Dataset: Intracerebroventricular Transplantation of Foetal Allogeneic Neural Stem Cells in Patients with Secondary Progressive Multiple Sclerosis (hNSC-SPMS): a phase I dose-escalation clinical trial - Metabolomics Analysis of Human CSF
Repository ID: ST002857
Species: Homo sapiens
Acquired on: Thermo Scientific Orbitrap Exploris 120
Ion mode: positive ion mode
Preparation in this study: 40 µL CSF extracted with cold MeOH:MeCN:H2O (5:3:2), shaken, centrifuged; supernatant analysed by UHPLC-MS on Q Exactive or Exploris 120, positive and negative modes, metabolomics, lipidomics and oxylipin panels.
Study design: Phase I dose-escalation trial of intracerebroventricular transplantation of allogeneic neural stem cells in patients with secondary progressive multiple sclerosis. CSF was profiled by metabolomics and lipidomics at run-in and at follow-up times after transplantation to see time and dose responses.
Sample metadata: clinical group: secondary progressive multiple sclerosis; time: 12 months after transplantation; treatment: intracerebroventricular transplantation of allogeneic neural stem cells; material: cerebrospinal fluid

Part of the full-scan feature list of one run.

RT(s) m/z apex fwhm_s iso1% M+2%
214 889.233 2.2e5 6 70 57
214 838.839 1.7e5 19 - -
214 952.304 8.5e4 6 85 -
214 499.905 7.9e4 12 - -
214 228.956 7.2e4 19 - -
214 737.159 6.5e4 3 45 48
214 949.197 5.1e4 9 - -
215 642.211 5.1e4 2 63 -
215 124.087 3.5e5 1 - -
215 87.092 1.9e5 1 - -
215 647.166 9.6e4 3 43 42
215 101.071 8.1e4 1 - -
215 184.986 6.7e4 18 - -
215 786.166 5.3e4 2 - -
215 85.076 6.2e5 1 - -
215 83.060 3.3e5 1 - -
215 101.108 4.6e4 1 - -
215 147.984 2.2e5 12 - -
216 718.209 4.9e5 2 61 44
216 691.175 1.0e5 4 51 -
216 103.956 2.0e5 3 - -
216 945.200 1.9e5 9 86 95
216 686.219 1.0e5 5 67 -
216 954.302 6.3e4 6 - -
216 567.892 5.5e4 12 - -
216 843.134 5.4e4 2 70 43
217 352.898 9.1e4 19 - -
217 951.208 5.8e4 7 77 -
217 936.220 5.5e4 8 - -
217 700.235 5.2e4 6 56 45
217 294.939 5.9e5 20 5 -
217 744.852 8.1e4 13 - -
217 556.860 6.7e4 12 - -
217 474.940 5.1e4 11 - -
218 113.071 5.5e5 1 - -
218 83.060 5.1e5 1 - -
218 87.092 1.9e5 1 - -
218 610.185 1.4e5 5 52 27
218 101.071 1.3e5 2 - -
218 153.113 7.5e4 2 - -
218 166.097 4.4e4 3 - -
218 732.225 5.2e4 2 62 46
218 704.193 8.0e5 2 57 40
218 669.156 4.2e5 2 52 39
218 777.136 9.2e4 2 47 -
218 615.140 4.3e4 4 - -
218 693.117 3.0e5 2 54 34
219 124.087 5.4e5 1 - -
219 762.181 3.0e5 3 60 53
219 767.136 2.0e5 3 58 47
219 688.161 1.7e5 2 67 41
219 745.153 7.0e4 4 73 -
219 179.093 4.4e4 2 - -
219 536.166 3.7e5 4 43 24
219 541.121 1.9e5 5 - -
219 835.124 5.2e4 2 76 75
219 543.118 4.9e4 4 - -
219 153.139 4.4e4 4 - -
220 88.076 7.5e4 3 - -
220 689.483 6.3e4 2 - -
220 112.018 6.4e4 16 - -
220 310.311 3.3e5 2 22 -
220 382.045 1.3e5 5 - -
220 790.246 1.2e5 4 - -
221 213.142 7.7e4 18 - -
221 802.248 7.1e5 4 - -
221 780.192 4.5e5 2 - -
221 359.028 1.9e5 4 - -
221 390.112 1.1e5 3 - -
221 149.045 1.0e5 4 - -
221 872.161 9.6e4 1 - -
221 391.109 7.8e4 2 - -
221 67.042 7.2e4 5 - -
221 849.176 5.1e5 4 74 -
221 429.089 3.7e5 4 32 -
221 766.164 3.5e5 3 50 45
221 645.455 2.4e5 2 - -
221 174.128 1.4e5 19 - -
221 300.061 8.4e4 5 - -
221 542.121 8.4e4 7 - -
221 223.064 7.5e5 2 - -
221 297.082 6.8e5 3 - -
221 299.062 5.5e5 4 - -
221 917.164 4.4e5 4 78 53
221 725.163 4.0e5 3 61 51
221 765.159 3.6e5 2 - -
221 248.059 3.2e5 4 - -
221 79.029 1.5e5 5 - -
221 505.105 1.1e5 4 - -
221 224.063 1.0e5 3 - -
221 373.081 8.1e4 4 - -
222 806.262 5.9e5 5 51 23
222 503.108 5.0e5 4 - -
222 389.112 4.3e5 3 - -
222 535.170 2.7e5 3 - -
222 308.026 2.2e5 4 - -
222 80.037 1.9e5 4 - -
222 281.052 1.4e5 4 - -
222 808.169 1.3e5 4 - -
222 871.158 1.0e5 5 - -
222 447.100 6.0e4 3 - -
222 521.135 5.9e5 3 36 -
222 803.248 4.9e5 5 - -
222 746.190 2.8e5 3 37 -
222 167.055 1.4e5 4 - -
222 190.071 1.1e5 2 - -
222 827.243 9.7e4 2 - -
222 431.086 7.6e4 4 - -
222 788.181 5.8e5 4 36 -
222 415.037 1.1e5 4 - -
223 504.108 1.9e5 4 - -
223 298.082 1.2e5 4 - -
223 751.143 1.0e5 4 - -
223 75.100 7.4e4 7 - -
223 807.165 4.1e5 4 - -
223 601.429 3.7e5 2 39 -
223 851.172 2.6e5 5 61 -
223 322.078 2.4e5 4 - -
223 767.163 2.2e5 3 - -
223 225.060 9.8e4 4 - -
223 579.106 5.7e4 2 - -
224 587.465 8.8e4 2 - -
224 87.092 4.8e5 1 - -
224 101.071 2.5e5 1 - -
224 88.076 1.2e5 3 - -
224 101.107 1.2e5 2 - -
224 552.448 8.2e4 1 - -
224 82.048 7.8e4 5 - -
224 927.271 6.3e4 2 - -
224 727.144 4.8e4 2 - -
224 669.156 8.2e5 2 58 36
224 780.193 7.3e5 2 - -
224 557.403 5.2e5 2 32 -
224 777.137 2.8e5 1 - -
224 732.224 1.0e5 1 - -
224 733.225 7.7e4 1 - -
224 100.112 6.2e4 4 - -
224 114.066 5.6e4 5 - -
224 80.050 6.7e5 23 - -
224 808.224 8.6e4 1 67 -
224 799.118 5.9e4 2 - -
225 745.154 1.1e5 2 - -
225 110.521 7.1e4 2 - -
225 808.129 5.7e4 2 - -
225 513.376 5.8e5 2 29 -
225 746.155 1.1e5 2 - -
225 166.097 7.8e4 2 - -
225 656.227 4.8e4 3 - -
225 158.096 1.0e5 24 - -
225 611.184 5.8e4 2 - -
225 766.165 5.1e4 2 - -
225 69.045 2.8e5 4 - -
225 379.917 5.1e4 2 - -
225 846.113 4.4e4 1 - -
226 135.003 2.3e5 3 - -
226 141.102 1.4e5 4 - -
226 217.105 1.2e5 4 - -
226 243.942 1.0e5 1 - -
226 127.087 7.5e4 3 - -
226 527.392 6.1e4 1 - -
226 856.208 5.7e4 2 77 -
226 447.904 5.7e4 2 - -
226 469.350 5.8e5 2 26 6
226 270.978 1.5e5 3 - -
226 932.204 1.5e5 2 77 33
226 931.203 1.1e5 3 - -
226 563.126 9.8e4 3 - -
226 365.194 6.7e4 2 - -
226 229.141 6.3e4 3 - -
226 252.876 6.0e4 1 - -
226 612.182 4.6e4 2 - -
226 305.157 4.4e4 3 - -
226 472.902 8.5e5 2 - -
226 83.061 2.3e5 1 - -
226 590.267 1.9e5 2 44 -
226 411.094 1.8e5 3 - -
226 101.071 1.6e5 2 - -
226 610.185 1.2e5 5 - -
226 812.839 1.1e5 2 - -
226 293.209 1.1e5 2 - -
226 367.246 9.8e4 2 - -
226 105.043 9.5e4 2 - -
226 846.833 9.2e4 1 - -
226 854.826 8.8e4 2 - -
226 935.806 8.5e4 1 - -
226 291.193 7.9e4 2 - -
226 353.266 7.7e4 3 - -
226 694.832 7.6e4 1 - -
226 319.224 5.9e4 3 - -
226 598.848 5.9e4 2 - -
226 474.940 5.8e4 3 - -
226 406.953 5.2e4 3 - -
226 632.191 5.0e4 3 - -
226 850.555 4.4e4 2 - -
227 216.923 7.8e5 2 - -
227 707.169 5.6e5 3 69 45
227 420.885 4.8e5 2 - -
227 744.852 4.7e5 2 13 -
227 488.873 4.6e5 2 - -
227 556.860 4.0e5 1 - -
227 352.898 3.6e5 2 - -
227 676.865 3.1e5 2 - -
227 872.832 3.0e5 1 - -
227 693.117 2.6e5 2 - -
227 218.920 2.4e5 2 - -
227 624.848 2.4e5 1 - -
227 880.827 2.4e5 2 17 -
227 692.835 2.4e5 1 - -
227 893.827 2.0e5 2 - -
227 336.326 1.9e5 4 - -
227 760.823 1.8e5 1 - -
227 825.839 1.5e5 1 - -
227 927.820 1.4e5 1 - -
227 961.814 1.4e5 1 - -
227 422.882 1.4e5 2 - -
227 828.810 1.3e5 1 - -
227 490.869 1.3e5 2 - -
227 791.846 1.3e5 1 - -
227 354.895 1.2e5 2 - -
227 757.851 1.2e5 1 - -
227 795.203 1.1e5 2 71 58
227 723.858 1.1e5 1 - -
227 765.838 9.7e4 2 - -
227 805.347 9.0e4 1 - -
227 896.797 8.9e4 1 - -
227 873.335 8.9e4 1 - -
227 867.819 8.8e4 1 - -
227 839.341 8.5e4 1 - -
227 321.240 8.2e4 2 - -
227 284.910 7.8e4 1 - -
227 668.870 7.7e4 1 - -
227 914.820 7.4e4 2 - -
227 558.856 7.2e4 2 - -
227 626.845 7.2e4 1 - -
227 689.864 6.7e4 1 - -
227 833.825 6.5e4 1 - -
227 537.166 5.8e4 4 - -
227 335.219 5.4e4 2 - -
227 493.202 5.1e4 3 - -
227 320.864 4.4e4 3 - -
227 808.583 5.5e5 2 55 28
227 940.820 2.7e5 1 - -
227 974.814 2.3e5 2 - -
227 782.567 1.6e5 2 67 -
227 876.571 1.2e5 2 54 -
227 84.081 1.2e5 1 - -
227 907.328 1.1e5 1 - -
227 855.207 1.0e5 2 - -
227 383.204 9.1e4 3 - -
227 114.073 8.5e4 2 - -
227 835.666 7.9e4 2 - -
227 771.353 7.3e4 1 - -
227 703.215 7.0e4 5 - -
227 789.619 6.8e4 1 - -
227 841.154 6.0e4 4 64 -
227 307.188 5.8e4 3 - -
227 922.812 5.3e4 2 - -
227 185.115 4.7e4 2 - -
227 521.118 6.1e5 3 55 -
227 124.087 3.6e5 2 - -
227 611.197 1.5e5 2 - -
227 834.600 1.4e5 2 - -
227 481.873 1.4e5 2 - -
227 289.177 1.4e5 1 - -
227 549.860 1.1e5 2 - -
227 277.910 1.1e5 2 - -
227 833.651 1.1e5 2 - -
227 589.853 9.7e4 2 - -
227 248.164 8.8e4 1 - -
227 125.071 8.6e4 1 - -
227 171.149 8.0e4 3 - -
227 807.635 7.8e4 1 - -
227 149.045 7.7e4 1 - -
227 689.162 7.0e4 1 - -
227 327.253 5.0e4 1 - -
227 649.125 7.1e5 1 53 42
227 559.075 6.9e5 2 35 33
227 105.954 6.2e5 1 - -
227 230.140 6.1e5 1 - -
227 145.979 4.4e5 1 - -
227 216.019 3.8e5 1 - -
227 130.159 2.9e5 5 - -
227 213.142 2.9e5 1 - -
227 165.113 2.7e5 1 - -
227 575.106 2.3e5 1 - -
227 153.139 2.0e5 1 - -
227 147.977 1.8e5 1 - -
227 522.137 8.1e4 1 - -
227 283.263 8.0e4 1 - -
228 209.946 7.0e5 1 - -
228 156.990 4.7e5 1 - -
228 355.876 4.3e5 1 - -
228 177.981 2.9e5 3 - -
228 354.932 2.7e5 2 - -
228 224.989 2.6e5 6 - -
228 95.044 6.8e5 2 - -
228 188.000 4.0e5 1 - -
228 314.850 3.5e5 1 - -
228 123.041 3.3e5 1 - -
228 434.273 3.2e5 3 - -
228 331.914 2.6e5 1 - -
228 208.015 2.3e5 4 - -
228 187.981 2.1e5 1 - -
228 407.066 2.1e5 4 - -
228 185.983 8.3e5 2 - -
228 158.972 8.1e5 1 - -
228 200.000 8.0e5 4 - -
228 167.986 7.5e5 2 - -
228 226.012 7.1e5 1 - -
228 285.894 7.0e5 4 - -
228 326.920 6.8e5 4 - -
228 158.986 6.8e5 4 - -
228 118.029 6.7e5 1 - -
228 271.917 5.6e5 1 - -
228 133.530 5.6e5 2 - -
228 112.517 5.5e5 1 - -
228 145.954 5.4e5 1 - -
228 130.035 5.2e5 2 - -
228 248.148 5.0e5 5 - -
228 131.035 5.0e5 1 - -
228 142.991 4.6e5 2 - -
228 107.020 4.6e5 1 - -
228 92.504 4.5e5 2 - -
228 175.492 4.1e5 4 - -
228 185.997 4.1e5 2 - -
228 120.526 4.1e5 2 - -
228 114.559 4.1e5 2 - -
228 420.265 4.0e5 1 - -
228 157.989 3.8e5 1 - -
228 493.729 3.7e5 2 76 -
228 77.500 3.6e5 1 - -
228 154.486 3.6e5 1 - -
228 246.862 3.4e5 4 - -
228 143.981 3.4e5 2 - -
228 420.792 3.4e5 2 - -
228 91.028 3.2e5 3 - -
228 101.012 3.0e5 3 - -
228 359.819 2.9e5 4 - -
228 101.010 2.8e5 4 - -
228 228.008 2.7e5 2 - -
228 211.011 2.6e5 3 - -
228 143.997 2.3e5 2 - -
228 161.995 2.2e5 4 - -
228 288.889 2.2e5 2 - -
228 399.758 2.0e5 4 - -
228 406.338 1.7e5 3 - -
228 812.617 1.5e5 3 - -
228 788.616 1.4e5 4 - -
228 366.798 1.4e5 2 - -
228 224.012 8.4e5 3 - -
228 100.014 8.2e5 1 - -
228 119.528 7.9e5 2 - -
228 101.509 6.3e5 2 - -
228 142.959 5.3e5 4 - -
228 119.029 4.9e5 1 - -
228 117.960 4.8e5 8 - -
228 157.974 4.4e5 5 - -
228 181.015 4.1e5 1 - -
228 120.026 3.7e5 2 - -
228 113.519 3.6e5 3 - -
228 155.987 3.3e5 5 - -
228 261.465 3.0e5 5 - -
228 300.055 2.9e5 5 - -
228 204.020 2.9e5 2 - -
228 315.891 2.7e5 3 - -
228 435.307 2.5e5 3 - -
228 83.038 2.5e5 2 - -
228 163.491 2.5e5 2 - -
228 760.586 2.4e5 5 - -
228 92.006 2.3e5 2 - -
228 117.026 2.1e5 8 - -
228 400.766 2.0e5 4 - -
228 128.951 1.9e5 4 - -
228 100.932 1.7e5 4 - -
228 170.961 1.5e5 2 - -
228 129.524 1.5e5 2 - -
228 174.999 1.4e5 2 - -
228 175.480 1.2e5 2 - -
228 318.792 1.1e5 4 - -
229 95.003 8.4e5 2 - -
229 193.977 7.6e5 2 - -
229 313.894 7.2e5 2 - -
229 104.008 6.4e5 2 - -
229 407.756 6.3e5 2 48 -
229 132.955 5.6e5 2 - -
229 174.983 5.5e5 2 - -
229 169.960 5.2e5 2 - -
229 72.991 5.0e5 2 - -
229 116.517 4.7e5 2 - -
229 344.904 4.6e5 1 - -
229 346.901 4.4e5 1 - -
229 148.969 4.3e5 2 - -
229 139.041 4.3e5 4 - -
229 339.908 4.1e5 2 - -
229 119.514 3.6e5 1 - -
229 69.994 3.4e5 2 - -
229 317.890 3.4e5 1 - -
229 134.954 3.4e5 2 - -
229 186.000 3.3e5 2 - -
229 217.007 3.3e5 2 - -
